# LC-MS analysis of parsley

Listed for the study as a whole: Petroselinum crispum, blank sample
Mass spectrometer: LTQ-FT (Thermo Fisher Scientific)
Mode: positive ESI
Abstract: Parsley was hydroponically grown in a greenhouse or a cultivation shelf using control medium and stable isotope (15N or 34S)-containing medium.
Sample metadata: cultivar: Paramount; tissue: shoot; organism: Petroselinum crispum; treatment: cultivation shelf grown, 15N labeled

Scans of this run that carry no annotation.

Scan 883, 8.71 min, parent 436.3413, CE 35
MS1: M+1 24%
big peaks (>40%): [391.0602]
small peaks (<10%): [417.8588 279.0301 148.9585]

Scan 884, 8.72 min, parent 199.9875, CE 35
big peaks (>40%): [158.8947]
small peaks (<10%): [181.8142]

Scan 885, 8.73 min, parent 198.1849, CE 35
big peaks (>40%): [156.9289 121.0744 106.9640 96.9919 95.0806 82.9285 81.0435 68.9548]
mid-size peaks (10-40%): [180.0893 114.0508 111.1031 100.0521 93.0243 86.0649]

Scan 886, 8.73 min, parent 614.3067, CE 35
big peaks (>40%): [604.4274 596.6348 567.9163]
mid-size peaks (10-40%): [590.8127 587.0849 570.6898 555.4698 552.1514 551.1105 528.0290 518.2643 512.0079 487.4279 359.1407]

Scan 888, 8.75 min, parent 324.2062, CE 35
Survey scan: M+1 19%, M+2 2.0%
big peaks (>40%): [268.1947]
small peaks (<10%): [212.1636]

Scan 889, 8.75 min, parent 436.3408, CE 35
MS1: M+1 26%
big peaks (>40%): [391.1156]
small peaks (<10%): [427.5087 395.2650 149.0580]

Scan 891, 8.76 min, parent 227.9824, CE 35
big peaks (>40%): [186.9552]

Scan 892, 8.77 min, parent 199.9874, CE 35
big peaks (>40%): [158.9539]

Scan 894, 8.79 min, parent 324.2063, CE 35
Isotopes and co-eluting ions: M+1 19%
big peaks (>40%): [268.1774]
small peaks (<10%): [212.1507]

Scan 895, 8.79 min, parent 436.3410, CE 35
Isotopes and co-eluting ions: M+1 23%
big peaks (>40%): [390.9485]
small peaks (<10%): [417.8840 394.9664 278.9344 149.0242]

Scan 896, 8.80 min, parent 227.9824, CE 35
big peaks (>40%): [186.8870]
small peaks (<10%): [210.0990]

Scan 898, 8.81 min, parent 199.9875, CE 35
big peaks (>40%): [158.8796]
small peaks (<10%): [181.9314]

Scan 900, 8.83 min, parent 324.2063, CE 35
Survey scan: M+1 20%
big peaks (>40%): [268.1818]
small peaks (<10%): [212.1733]

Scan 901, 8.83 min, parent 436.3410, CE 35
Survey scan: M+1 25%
big peaks (>40%): [390.9846]
small peaks (<10%): [418.0358 397.7787 395.2117 279.0910 148.9825]

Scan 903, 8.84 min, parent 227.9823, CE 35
big peaks (>40%): [186.9716]
small peaks (<10%): [210.2150 207.0886]

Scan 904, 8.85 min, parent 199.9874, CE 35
big peaks (>40%): [158.8931]
small peaks (<10%): [182.0548]

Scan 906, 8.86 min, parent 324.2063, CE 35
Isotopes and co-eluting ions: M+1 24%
big peaks (>40%): [268.1754]
small peaks (<10%): [212.1548]

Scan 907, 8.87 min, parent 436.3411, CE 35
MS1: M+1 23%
big peaks (>40%): [391.0909]
small peaks (<10%): [279.0288]

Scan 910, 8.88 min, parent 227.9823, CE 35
big peaks (>40%): [186.8418]
small peaks (<10%): [210.0664]

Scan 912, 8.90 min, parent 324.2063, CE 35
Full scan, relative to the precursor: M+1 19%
big peaks (>40%): [268.1645]
small peaks (<10%): [212.0631]

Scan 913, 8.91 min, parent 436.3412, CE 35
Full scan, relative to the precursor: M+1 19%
big peaks (>40%): [390.9658]
small peaks (<10%): [418.0119 394.6873 391.6835 278.9399 149.0279]

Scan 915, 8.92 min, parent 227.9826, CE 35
big peaks (>40%): [186.9185]
small peaks (<10%): [209.9674]

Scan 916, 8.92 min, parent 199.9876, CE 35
big peaks (>40%): [158.8441]
small peaks (<10%): [181.8215]

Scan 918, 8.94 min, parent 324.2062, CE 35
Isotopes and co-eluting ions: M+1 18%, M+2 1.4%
big peaks (>40%): [268.1850]
small peaks (<10%): [212.0991]

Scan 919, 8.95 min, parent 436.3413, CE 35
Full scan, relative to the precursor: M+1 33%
big peaks (>40%): [390.9903]
small peaks (<10%): [279.0664 260.8048]

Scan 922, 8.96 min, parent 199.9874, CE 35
big peaks (>40%): [158.9004]
small peaks (<10%): [182.0833]

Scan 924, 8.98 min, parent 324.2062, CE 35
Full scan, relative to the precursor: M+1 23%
big peaks (>40%): [268.1813]
small peaks (<10%): [212.0919]

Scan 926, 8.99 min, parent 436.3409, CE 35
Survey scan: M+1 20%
big peaks (>40%): [391.1906]
small peaks (<10%): [395.0259 332.2994 279.0500 260.0383 148.9880]

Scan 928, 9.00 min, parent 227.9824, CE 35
big peaks (>40%): [186.8753]
small peaks (<10%): [210.1783]

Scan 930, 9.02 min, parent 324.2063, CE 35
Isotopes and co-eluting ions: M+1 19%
big peaks (>40%): [268.1536]
small peaks (<10%): [212.1447]

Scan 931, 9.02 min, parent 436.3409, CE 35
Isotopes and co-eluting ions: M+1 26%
big peaks (>40%): [391.0038]
small peaks (<10%): [417.8051 395.0193 389.1645 148.9608]

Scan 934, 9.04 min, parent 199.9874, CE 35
big peaks (>40%): [158.8843]
small peaks (<10%): [182.0743]

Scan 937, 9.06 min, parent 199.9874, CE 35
big peaks (>40%): [158.9453]
small peaks (<10%): [182.0512]

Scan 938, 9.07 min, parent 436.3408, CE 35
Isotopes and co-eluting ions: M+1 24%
big peaks (>40%): [391.0383]
small peaks (<10%): [419.0025 278.9050 148.9101]

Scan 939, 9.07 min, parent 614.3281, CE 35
big peaks (>40%): [596.8129 596.1105 566.1175 470.1965]
mid-size peaks (10-40%): [597.4503 579.0025 577.7963 550.9727 507.9158 487.6752 463.5539 367.4258 287.1300]
small peaks (<10%): [422.2485]

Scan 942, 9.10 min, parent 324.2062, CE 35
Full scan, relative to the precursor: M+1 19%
big peaks (>40%): [268.1567]
small peaks (<10%): [212.0623]

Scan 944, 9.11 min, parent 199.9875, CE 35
big peaks (>40%): [158.8591]
small peaks (<10%): [182.0664]

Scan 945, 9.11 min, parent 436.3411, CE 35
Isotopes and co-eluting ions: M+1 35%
big peaks (>40%): [391.0677]
mid-size peaks (10-40%): [390.4511]
small peaks (<10%): [419.2125 394.9831 379.2003 149.0110]

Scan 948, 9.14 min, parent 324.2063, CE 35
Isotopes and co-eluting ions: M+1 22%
big peaks (>40%): [268.1523]
small peaks (<10%): [212.1070]

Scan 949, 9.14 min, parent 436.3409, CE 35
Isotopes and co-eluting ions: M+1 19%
big peaks (>40%): [390.9792]
small peaks (<10%): [427.4007 395.1180 148.9949]

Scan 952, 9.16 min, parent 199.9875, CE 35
big peaks (>40%): [158.9184]

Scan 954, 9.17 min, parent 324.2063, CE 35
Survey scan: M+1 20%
big peaks (>40%): [268.1568]
small peaks (<10%): [212.1252]

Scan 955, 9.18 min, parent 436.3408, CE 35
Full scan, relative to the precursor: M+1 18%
big peaks (>40%): [391.2166]
small peaks (<10%): [427.3887 417.7787 395.0947 392.2922 360.9408 335.4161 149.0260]

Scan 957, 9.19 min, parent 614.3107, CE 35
big peaks (>40%): [605.0533 597.3725 568.4270]
mid-size peaks (10-40%): [590.9286 588.2198 577.5178 567.4119 463.3528 419.1456 364.2239 280.8942 272.0824 221.9887]
small peaks (<10%): [534.1331]

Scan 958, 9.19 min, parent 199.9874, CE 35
big peaks (>40%): [158.8947]

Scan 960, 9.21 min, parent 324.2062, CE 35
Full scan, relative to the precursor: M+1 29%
big peaks (>40%): [268.1542]
small peaks (<10%): [212.0807]

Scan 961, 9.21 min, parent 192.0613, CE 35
big peaks (>40%): [164.0401 150.9249]
mid-size peaks (10-40%): [179.8168 174.0019 156.1670]
small peaks (<10%): [176.9162 172.8055 149.1739 144.9205 136.1004 129.9893 118.9262 115.9824]

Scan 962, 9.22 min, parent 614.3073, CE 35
big peaks (>40%): [601.0410 593.7703 585.0007 567.9222]
mid-size peaks (10-40%): [599.1662 596.6111 590.6367 586.1334 577.9363 573.1463 549.7480 499.5806 497.0696 485.7103]

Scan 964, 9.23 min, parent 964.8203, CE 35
big peaks (>40%): [939.9952 919.0754 850.8979]
mid-size peaks (10-40%): [870.9139 774.0077]

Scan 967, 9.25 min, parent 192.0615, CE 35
big peaks (>40%): [164.1206 156.0728 150.8709]
mid-size peaks (10-40%): [180.0180 176.9915 174.0464 136.0626]
small peaks (<10%): [172.9492 168.8816 149.9408 147.9935 130.9212 121.9868 121.1011]

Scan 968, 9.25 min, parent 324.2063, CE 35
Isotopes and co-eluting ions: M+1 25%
big peaks (>40%): [268.1508]
small peaks (<10%): [212.1356]

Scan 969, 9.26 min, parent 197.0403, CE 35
big peaks (>40%): [150.8733]
mid-size peaks (10-40%): [179.0529 169.1594 156.0041 139.0981 105.0132]
small peaks (<10%): [176.9222 173.9145 155.0246 153.1734 141.0825 138.0439 134.9883 119.0473]

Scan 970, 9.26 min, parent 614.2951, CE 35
big peaks (>40%): [585.4474 568.0551]
mid-size peaks (10-40%): [596.4500 501.0889 499.9395]
small peaks (<10%): [606.2144 587.2155 586.5638 579.1434 569.1815 519.1018 517.2329 464.4011 287.1963]

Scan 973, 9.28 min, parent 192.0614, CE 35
big peaks (>40%): [174.0115 164.0620 156.1174 150.9486]
mid-size peaks (10-40%): [176.9650 149.8722 147.9067 136.0696 135.1029]
small peaks (<10%): [182.0127 153.0724 145.1249 132.9726 69.0372]

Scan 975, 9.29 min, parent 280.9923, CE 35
big peaks (>40%): [239.8554]
mid-size peaks (10-40%): [265.0689 263.1747]
small peaks (<10%): [272.2255 268.7831 260.2234 257.2915 253.1342 245.0687 241.9551 237.1507 235.0627 224.0179 207.2035]

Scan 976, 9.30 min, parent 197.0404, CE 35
big peaks (>40%): [156.0076]
mid-size peaks (10-40%): [178.9998 176.1084 173.7844 169.1968 154.8961 151.0530 139.0363 118.9824 105.1003]
small peaks (<10%): [170.9840 153.1131 140.8780 135.0389]

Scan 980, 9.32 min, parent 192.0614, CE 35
big peaks (>40%): [173.9482 171.7883 163.9085 156.1416 151.0628]
mid-size peaks (10-40%): [171.0973 169.1467 147.9954 146.1193 135.9550 118.9617]
small peaks (<10%): [177.0645 150.1842 144.9037]

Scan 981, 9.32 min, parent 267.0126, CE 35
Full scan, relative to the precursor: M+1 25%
big peaks (>40%): [225.8600]
mid-size peaks (10-40%): [243.8902]
small peaks (<10%): [243.2521]

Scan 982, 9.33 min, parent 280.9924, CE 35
big peaks (>40%): [239.8239]
small peaks (<10%): [265.0072 263.1619 260.2819 257.0870 255.0185 252.9664 252.2840 236.9927 235.1128 223.9238]

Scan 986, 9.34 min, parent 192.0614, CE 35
big peaks (>40%): [173.8571 170.9909 164.0632 156.1668 150.9897]
mid-size peaks (10-40%): [183.9582 176.8819 166.0829 118.9655]
small peaks (<10%): [162.0878 148.1404 146.1204 145.0512 136.1536]

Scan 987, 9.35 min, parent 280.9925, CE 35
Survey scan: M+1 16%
big peaks (>40%): [239.8727]
small peaks (<10%): [268.9740 265.0866 262.7391 259.7632 257.7411 252.9680 237.0556 235.1156 234.1582 224.0318 221.2324]

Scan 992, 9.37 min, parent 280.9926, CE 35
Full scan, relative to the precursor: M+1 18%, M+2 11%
big peaks (>40%): [239.8867]
mid-size peaks (10-40%): [265.0512 257.2506]
small peaks (<10%): [271.1501 263.1577 262.3267 259.9177 253.1183 237.0873 235.0738 234.0725 225.2511 223.8488]

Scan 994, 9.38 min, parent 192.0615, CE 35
big peaks (>40%): [176.9138 164.0023 156.0566 150.9706]
mid-size peaks (10-40%): [173.9874 171.0850 163.1432 148.0115 145.9783]
small peaks (<10%): [172.8237 149.9534 125.1230 105.1033 94.1089]

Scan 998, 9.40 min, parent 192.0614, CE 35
big peaks (>40%): [174.0561 156.1266 151.0853]
mid-size peaks (10-40%): [177.0233 163.9929 150.0168 148.1526 146.9949 136.0631 130.0810]
small peaks (<10%): [172.0033 168.9374 149.1238 125.0978]

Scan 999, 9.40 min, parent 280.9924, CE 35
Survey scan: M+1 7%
big peaks (>40%): [239.7830]
small peaks (<10%): [271.1755 268.9624 265.1509 263.0924 254.7878 252.9046 245.1472 237.0501 235.1046 234.2797 223.9887 192.7806 182.9784]

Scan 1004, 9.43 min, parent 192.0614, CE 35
big peaks (>40%): [174.0774 156.1577 150.9558]
mid-size peaks (10-40%): [189.9972 175.1364 169.1316 157.1619 149.9482 148.1634 145.9846 135.0863 119.0793]
small peaks (<10%): [136.0206 105.0902]

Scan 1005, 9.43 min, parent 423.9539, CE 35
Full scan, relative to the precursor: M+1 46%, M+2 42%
big peaks (>40%): [382.9131]
small peaks (<10%): [399.7754]

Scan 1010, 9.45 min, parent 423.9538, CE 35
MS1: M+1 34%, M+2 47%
big peaks (>40%): [382.9499]
small peaks (<10%): [399.7158]

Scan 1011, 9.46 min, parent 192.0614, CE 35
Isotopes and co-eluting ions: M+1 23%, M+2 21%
big peaks (>40%): [174.1936 164.0771 156.1422 150.9816]
mid-size peaks (10-40%): [168.9528 147.9352]
small peaks (<10%): [163.1145 146.0793 144.0140 119.0850]

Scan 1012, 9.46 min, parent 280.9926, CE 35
big peaks (>40%): [239.8320]
mid-size peaks (10-40%): [265.2184 253.0248 223.8545]
small peaks (<10%): [270.9677 262.8950 258.0630 257.2511 254.9997 254.0590 242.0260 237.1015 234.9728 172.1795]

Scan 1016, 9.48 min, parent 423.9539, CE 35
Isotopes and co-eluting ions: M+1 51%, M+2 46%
big peaks (>40%): [382.9268]
mid-size peaks (10-40%): [400.4492]
small peaks (<10%): [399.2354]

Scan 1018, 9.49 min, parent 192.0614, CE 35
big peaks (>40%): [163.9381 105.1292]
mid-size peaks (10-40%): [181.1685 157.1083 150.9263 147.9121 136.0809]
small peaks (<10%): [176.9451 174.1999 150.1649 108.9669]

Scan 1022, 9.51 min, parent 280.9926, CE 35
big peaks (>40%): [239.8377]
mid-size peaks (10-40%): [263.2201 239.2347]
small peaks (<10%): [270.8606 265.0572 257.8500 257.1019 252.9678 250.9324 237.0233 235.0495 225.0639 223.9602]

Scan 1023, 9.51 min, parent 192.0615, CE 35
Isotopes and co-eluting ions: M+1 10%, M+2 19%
big peaks (>40%): [163.9200 135.9889]
mid-size peaks (10-40%): [172.0716 156.1279 147.9940]
small peaks (<10%): [181.1304 176.8925 169.1996 150.8916]

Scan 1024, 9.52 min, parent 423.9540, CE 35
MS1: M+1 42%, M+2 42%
big peaks (>40%): [382.9988]
mid-size peaks (10-40%): [400.3850]

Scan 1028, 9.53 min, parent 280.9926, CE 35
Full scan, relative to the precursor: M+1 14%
big peaks (>40%): [239.8224]
small peaks (<10%): [269.1712 263.2432 257.8222 257.0121 253.2061 234.0829]

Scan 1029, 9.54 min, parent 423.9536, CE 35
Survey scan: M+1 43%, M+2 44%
big peaks (>40%): [382.9435]
small peaks (<10%): [399.8586]

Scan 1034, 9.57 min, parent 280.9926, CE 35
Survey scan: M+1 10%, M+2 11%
big peaks (>40%): [239.9373]
mid-size peaks (10-40%): [263.1258 236.9109 223.8920]
small peaks (<10%): [265.0815 258.8670 253.0050 241.9665 237.9734 235.1768 234.1913 221.1653 219.0249 217.9494]

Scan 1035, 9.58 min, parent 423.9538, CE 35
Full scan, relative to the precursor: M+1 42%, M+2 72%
big peaks (>40%): [382.9178]
mid-size peaks (10-40%): [400.6414]
small peaks (<10%): [399.6370]

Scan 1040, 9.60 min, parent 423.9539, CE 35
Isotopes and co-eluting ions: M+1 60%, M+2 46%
big peaks (>40%): [382.9479]
mid-size peaks (10-40%): [400.4404]

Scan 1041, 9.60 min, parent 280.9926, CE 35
big peaks (>40%): [239.8177]
small peaks (<10%): [271.0395 262.1328 260.7061 258.3084 254.0229 253.0755 251.0571 237.0506 235.1708 223.9793]

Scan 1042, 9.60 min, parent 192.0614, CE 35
big peaks (>40%): [163.9529]
mid-size peaks (10-40%): [180.9516 174.1550 156.0013 150.9425 148.0064 144.0954]
small peaks (<10%): [186.0018 177.9834 168.2016 136.0911]

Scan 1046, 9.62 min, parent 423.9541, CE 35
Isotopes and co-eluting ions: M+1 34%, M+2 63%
big peaks (>40%): [382.9569]
mid-size peaks (10-40%): [400.5447]
small peaks (<10%): [399.4744]

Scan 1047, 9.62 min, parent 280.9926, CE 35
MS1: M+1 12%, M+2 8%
big peaks (>40%): [239.8705]
small peaks (<10%): [265.1545 263.1014 257.7523 257.0370 253.0444 237.0968 235.1100 223.9892]

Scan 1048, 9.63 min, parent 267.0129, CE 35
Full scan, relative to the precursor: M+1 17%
big peaks (>40%): [225.8683]
mid-size peaks (10-40%): [243.7971]

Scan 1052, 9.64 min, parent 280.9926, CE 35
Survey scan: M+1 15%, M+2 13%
big peaks (>40%): [239.9503]
small peaks (<10%): [270.9102 263.2441 253.2599 238.0248 237.1466 223.9792]

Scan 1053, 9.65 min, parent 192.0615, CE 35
big peaks (>40%): [164.0354]
mid-size peaks (10-40%): [183.1378 177.9709 173.9907 172.1835 151.0639 146.0543 122.1353]
small peaks (<10%): [169.1562 138.0511 134.8453]

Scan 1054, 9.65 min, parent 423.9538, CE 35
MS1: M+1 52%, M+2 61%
big peaks (>40%): [382.9221]
small peaks (<10%): [399.2735]

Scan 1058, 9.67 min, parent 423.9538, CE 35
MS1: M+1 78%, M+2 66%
big peaks (>40%): [382.9862]
small peaks (<10%): [399.4499]

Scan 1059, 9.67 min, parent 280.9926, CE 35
big peaks (>40%): [239.7821]
mid-size peaks (10-40%): [236.9663]
small peaks (<10%): [270.8884 268.8927 265.3247 263.0410 253.1622 252.1249 250.9888 235.0835 234.2591 223.9955 207.1115 167.0708]

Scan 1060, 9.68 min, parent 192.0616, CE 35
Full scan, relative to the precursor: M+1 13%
big peaks (>40%): [170.9139 168.9028 164.0763 151.0213 135.9838]
mid-size peaks (10-40%): [173.8880 166.1968 148.0655]
small peaks (<10%): [118.8519]
